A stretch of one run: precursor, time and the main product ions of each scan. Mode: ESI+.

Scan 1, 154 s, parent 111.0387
mz,intensity
96.0091,999
97.0279,821
88.0240,717
87.0048,442
105.0193,160
99.0123,123
99.9473,123
79.0178,108
88.9477,108
82.0632,97
87.9944,56

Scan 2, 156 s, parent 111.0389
mz,intensity
97.0286,999
87.0032,800
88.0239,752
96.0092,507
99.0113,335
105.0131,267
79.0181,135
106.0384,97
108.0168,79
109.0386,77
102.9496,73
98.0204,66
107.9516,62
106.0142,44

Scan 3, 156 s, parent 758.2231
mz,intensity
299.0626,999
225.0460,588
239.0924,529
300.0624,466
429.0922,453
283.0289,386
167.0566,332
503.1105,323
355.0654,264
359.0218,264
415.0384,243
430.0797,239
168.0558,231
504.1190,222
758.2287,218
301.0564,206
348.9881,185
287.0077,168
227.0357,160
357.0798,160
506.1118,160
226.0421,155
316.7954,155
268.9812,151
344.9759,151
295.1024,147
505.1148,147
526.7908,147

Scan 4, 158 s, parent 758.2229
mz,intensity
299.0592,999
503.1043,509
167.0560,407
355.0733,402
239.0916,265
430.0871,257
758.2170,249
226.0405,244
225.0404,204
429.0788,190
359.0282,187
301.0561,182
285.0136,179
504.0982,177
168.0455,169
300.0650,169
505.1263,145
241.0872,139
299.0255,134
283.0367,126
344.9700,126
373.0829,121
415.0391,115
302.0575,112
713.9678,112
373.1039,110
268.9813,107
360.0379,99

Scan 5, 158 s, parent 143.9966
mz,intensity
88.0228,999
97.0286,690
79.0170,474
111.0383,241
100.0317,187
122.0213,95
84.9611,74
120.0232,52
79.0605,49
102.9697,33

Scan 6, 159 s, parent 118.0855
mz,intensity
118.0854,999
99.9870,105

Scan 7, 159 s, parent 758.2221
mz,intensity
299.0572,999
149.0432,570
503.1097,439
239.0972,385
167.0576,371
429.0946,297
430.0824,280
355.0712,263
223.0634,260
359.0256,253
758.2286,243
300.0575,236
301.0511,216
344.9788,209
221.0811,189
371.1062,155
416.0360,152
505.1030,145
417.0310,142
438.0220,138
373.0838,128
281.1381,125
168.0513,118
415.0373,118
212.9637,108
696.0895,101
178.9483,95
227.0232,91

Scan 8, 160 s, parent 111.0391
mz,intensity
88.0239,999
87.0045,721
97.0281,286
96.0093,243
79.0226,219
82.9093,125
105.0100,118
87.9966,86
109.0148,67

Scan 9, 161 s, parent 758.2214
mz,intensity
167.0576,999
239.0943,733
225.0453,536
299.0616,474
267.0007,445
429.0826,277
503.1075,273
300.0653,259
758.2193,259
355.0680,237
359.0332,237
344.9775,226
356.0729,168
415.0334,164
218.9457,150
360.0269,150
505.1020,146
403.9531,139
149.0431,135
284.9960,135
283.0315,124
319.9254,124
265.9085,117
331.0473,113
217.1072,109
342.9979,106
357.0424,106
361.0215,106

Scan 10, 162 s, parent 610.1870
mz,intensity
299.0625,999
355.0708,773
239.0916,508
356.0745,478
285.0095,456
300.0605,265
167.0544,256
357.0683,213
149.0404,204
359.0329,200
225.0426,195
344.9824,182
415.0316,178
91.0580,174
425.1048,152
191.0336,148
129.0997,143
209.9200,143
371.0971,143
132.9741,130
301.0357,130
268.9740,126
418.9893,126
405.9630,122
489.0558,122
299.0247,113
356.0362,113
360.9170,113

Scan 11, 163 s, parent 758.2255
mz,intensity
299.0578,999
167.0534,507
239.0919,396
503.1102,392
285.0106,369
301.0581,317
360.0347,270
303.0301,262
504.1090,262
359.0431,258
300.0669,242
149.0429,230
355.0703,202
416.0392,202
429.0902,202
430.0881,194
418.9930,190
267.0036,178
345.9695,178
431.0883,178
268.9939,174
225.0629,170
366.9104,166
478.9618,159
283.0260,155
344.9833,155
400.9805,155
344.9356,151

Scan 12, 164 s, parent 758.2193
mz,intensity
299.0627,999
225.0388,539
429.0888,535
167.0556,522
239.0942,497
355.0708,430
504.1083,430
300.0606,401
503.1034,380
149.0447,322
285.0084,305
150.0437,259
344.9755,259
286.0069,247
301.0632,247
415.0414,242
283.0276,238
359.0218,238
417.0281,238
527.0172,238
267.9980,213
228.0467,205
713.9578,192
345.9846,167
356.0817,167
505.1028,167
430.0887,163
357.0951,155

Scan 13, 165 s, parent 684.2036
mz,intensity
429.0871,999
225.0427,932
239.0941,568
299.0624,568
359.0228,414
430.0868,414
431.0837,414
355.0689,266
356.0728,266
285.0110,228
167.0515,203
209.0114,172
341.0224,158
149.0456,154
357.0689,154
301.0547,151
160.0978,144
227.0385,126
269.9830,119
287.0021,119
489.0544,112
87.0540,109
300.0698,109
92.0627,105
374.0771,105
136.0815,102
568.4164,102
302.0449,98

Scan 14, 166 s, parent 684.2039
mz,intensity
429.0905,999
299.0609,607
225.0415,508
430.0837,389
359.0248,368
239.0918,338
285.0087,273
431.0868,259
167.0505,222
684.2014,222
223.0648,194
226.0497,191
360.0246,184
362.0150,181
149.0452,174
356.0860,174
227.0399,167
283.0332,164
608.0247,147
301.0670,143
361.0292,136
190.2178,130
222.0877,126
300.0661,126
357.0711,119
149.0297,116
651.1588,116
224.0532,112

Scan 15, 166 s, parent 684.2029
mz,intensity
429.0938,999
355.0689,770
225.0423,505
299.0586,464
430.0881,417
359.0300,361
239.0958,343
285.0041,332
431.0938,302
149.0443,273
227.0419,240
356.0686,221
419.9987,210
272.9594,206
240.0904,184
485.1302,181
371.1055,177
373.0847,177
343.0135,166
418.9842,166
295.1031,162
357.0735,151
360.0313,151
297.0803,144
300.0612,140
245.0355,136
167.0577,129
242.9260,129

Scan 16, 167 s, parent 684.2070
mz,intensity
429.0883,999
239.0940,623
355.0674,487
225.0420,474
299.0591,452
285.0110,389
430.0946,384
313.1162,320
91.0547,299
684.1998,265
358.9983,213
360.0251,209
167.0575,196
241.0940,192
222.0854,171
356.0705,171
361.0275,171
286.0106,162
654.1329,162
359.0248,158
149.0523,154
418.9946,145
489.0449,145
431.0822,132
322.9946,128
447.1172,128
165.0749,124
374.0746,124

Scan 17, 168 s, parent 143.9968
mz,intensity
88.0233,999
97.0285,345
79.0171,303
122.0190,213
120.0431,191
111.0371,144
90.0203,90
121.9693,64
125.0203,58
138.9855,58
97.8649,53
131.9614,45
97.8990,42
120.0197,42
126.0528,37

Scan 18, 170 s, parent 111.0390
mz,intensity
87.0037,999
96.0086,791
97.0283,540
99.0135,345
88.0222,317
105.0141,161
88.0375,157
79.0201,114
92.9493,114
97.0108,110
98.0403,110
100.0228,98
98.8836,67

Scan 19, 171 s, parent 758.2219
mz,intensity
299.0622,999
167.0573,268
355.0686,262
239.0914,246
429.0922,203
300.0629,187
359.0322,172
503.1064,145
505.1131,141
225.0444,130
227.0433,128
240.0848,125
504.1089,121
223.0622,119
149.0477,115
356.0735,110
326.9509,101
371.0974,99
431.0890,99
415.0478,93
507.1133,88
91.0572,84
344.9812,84
285.0095,79
241.0923,75
283.0283,75
361.0266,73
297.0777,70

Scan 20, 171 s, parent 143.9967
mz,intensity
88.0225,999
97.0281,689
79.0162,184
90.0199,150
111.0369,145
122.0147,136
84.9612,131
100.0310,121
104.0100,97
121.9735,78
85.0390,68
107.0821,63
120.0214,58

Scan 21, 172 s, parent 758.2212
mz,intensity
299.0603,999
225.0434,536
359.0215,384
167.0560,337
300.0600,265
239.0965,255
91.0555,235
503.1032,225
429.0852,218
355.0706,215
301.0562,199
758.2219,199
505.0956,195
168.0571,169
149.0418,149
431.0910,142
360.0199,136
504.1181,136
303.0159,129
240.0877,126
371.1010,116
430.0972,116
287.0075,112
285.0094,109
354.9779,109
506.0993,109
564.7986,106
317.0696,96

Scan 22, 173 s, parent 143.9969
mz,intensity
88.0232,999
97.0277,766
79.0183,413
111.0387,301
120.0447,273
91.0274,139
100.0331,129
109.0384,100
89.0257,89
95.0328,65
94.9483,54
106.0651,49
84.9562,47
81.0121,45
85.0399,44
90.0185,44
95.0504,44
121.9782,44
97.0963,42
122.0201,42
121.9608,40
80.9937,35
121.9369,33
88.1236,22
104.9717,22

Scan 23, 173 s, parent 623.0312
mz,intensity
623.0262,999
540.0057,433
246.9155,379
475.9959,360
331.9514,350
243.9405,335
247.9350,335
411.9819,296
477.9823,281
285.9477,267
413.9763,256
228.9075,231
541.0136,224
270.0011,216
416.9516,198
311.9454,195
204.9707,187
292.9291,187
558.0179,184
227.9275,177
351.9619,173
332.9325,166
464.2051,166
263.9478,159
269.9314,155
559.0333,151
182.9711,148
286.9312,148

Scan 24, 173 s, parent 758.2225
mz,intensity
299.0602,999
167.0562,391
503.1123,355
225.0401,260
239.0929,236
300.0621,222
301.0610,200
285.0124,169
371.0987,141
149.0430,122
345.9810,122
285.0358,119
226.0479,117
758.2276,112
429.0989,105
284.9531,100
418.3878,91
299.9243,86
415.0258,83
430.0992,81
440.9008,81
506.1061,81
207.0384,79
372.0907,79
302.0570,74
360.0250,72
444.7495,72
656.3717,72

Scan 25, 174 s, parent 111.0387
mz,intensity
96.0093,999
97.0263,651
87.0043,533
77.9987,188
88.0214,156
86.0246,135
79.0237,117
99.0137,114

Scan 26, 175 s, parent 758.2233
mz,intensity
299.0633,999
167.0545,627
503.1019,510
300.0616,451
429.0852,355
265.0208,324
415.0323,320
225.0383,255
227.0220,220
285.0093,217
355.0684,186
431.0870,183
303.0207,141
241.1011,127
149.0454,124
356.0709,124
223.0602,121
344.9877,121
100.9483,117
398.7472,117
658.0573,117
283.0475,110
233.0073,103
359.0158,103
369.1147,103
505.0960,103
560.8017,103
314.0873,96

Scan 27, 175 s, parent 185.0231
mz,intensity
84.9599,999
143.9984,295
102.9727,268
163.1142,253
162.0076,183
138.0622,136
140.0634,136
144.9925,132
162.9922,128
85.9616,124
75.0259,117
149.9985,117
166.0564,109
173.0370,109
115.9656,101
118.9670,101
93.0715,97
149.0661,97
97.9676,89
167.0286,89
126.0540,86
167.9719,86
127.0361,82
132.9621,82
181.1233,62
97.9895,54

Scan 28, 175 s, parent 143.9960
mz,intensity
88.0227,999
97.0289,515
100.0317,174
79.0136,164
84.9589,158
79.0299,130
111.0425,126
140.9828,114
99.0268,95
120.9797,82
121.9671,82
102.9667,66
143.9976,66
104.0152,60

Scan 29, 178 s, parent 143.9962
mz,intensity
88.0228,999
97.0281,453
111.0388,249
79.0173,208
84.9607,162
100.0325,144
121.9674,123
102.0379,80
91.0278,64
122.0200,36
100.1106,32
102.9684,31
80.0174,30
81.0128,30
97.1028,29
104.0096,25
104.0309,24
109.0160,23
134.0156,23

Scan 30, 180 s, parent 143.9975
mz,intensity
88.0223,999
97.0281,477
100.0347,235
109.0375,214
111.0390,212
79.0167,82
84.9671,75
120.0451,69
121.9723,67
85.0363,65
102.0341,61
82.0246,59
110.0358,57
125.9861,57
138.9922,53
120.9767,43
143.9987,41
102.9669,37
85.9290,35
127.0723,29

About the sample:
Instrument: maXis
Method: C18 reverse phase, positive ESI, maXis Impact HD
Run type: blank
Project: HMP cultures full set
